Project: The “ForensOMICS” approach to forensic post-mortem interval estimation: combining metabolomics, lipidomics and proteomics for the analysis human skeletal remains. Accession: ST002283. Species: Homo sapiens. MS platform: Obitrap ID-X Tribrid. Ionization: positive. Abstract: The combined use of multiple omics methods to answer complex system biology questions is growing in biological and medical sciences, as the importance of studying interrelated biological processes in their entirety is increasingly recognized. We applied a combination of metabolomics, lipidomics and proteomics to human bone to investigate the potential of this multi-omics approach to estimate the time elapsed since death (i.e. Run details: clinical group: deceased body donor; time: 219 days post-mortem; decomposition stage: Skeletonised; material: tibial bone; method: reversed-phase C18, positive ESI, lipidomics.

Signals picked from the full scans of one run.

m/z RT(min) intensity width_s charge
495.023 2.50 1.8e5 4 3
399.337 2.52 6.1e5 7 1
548.426 2.52 2.6e5 5 2
833.062 2.52 2.1e5 8 2
811.050 2.56 1.9e5 8 -
646.970 2.57 6.4e5 6 -
359.342 2.57 4.6e5 5 -
448.363 2.57 4.3e5 6 -
420.332 2.57 4.2e5 5 -
788.535 2.57 2.7e5 5 2
459.347 2.57 2.5e5 5 -
457.379 2.57 2.3e5 7 -
691.497 2.57 1.9e5 7 -
437.389 2.57 1.7e5 11 -
481.292 2.57 1.7e5 8 -
504.368 2.58 5.4e5 8 -
577.446 2.58 2.2e5 5 2
709.822 2.58 2.2e5 3 -
522.415 2.58 2.0e5 5 -
484.380 2.58 1.9e5 5 -
461.326 2.58 1.8e5 6 -
695.146 2.59 2.2e5 8 3
1124.821 2.60 5.3e5 3 -
482.364 2.60 3.6e5 4 -
949.720 2.60 2.7e5 3 -
536.370 2.60 2.6e5 8 -
1184.842 2.61 7.1e5 9 1
672.525 2.61 6.5e5 7 -
651.121 2.61 5.8e5 8 -
716.551 2.61 5.6e5 5 1
666.130 2.61 4.8e5 5 3
519.139 2.61 4.8e5 5 1
680.473 2.61 4.7e5 6 3
968.164 2.61 4.6e5 3 2
651.789 2.61 4.5e5 6 -
1010.574 2.61 4.2e5 8 2
425.353 2.61 3.7e5 8 1
760.576 2.61 3.4e5 11 1
602.943 2.61 3.4e5 10 -
760.540 2.61 3.1e5 5 -
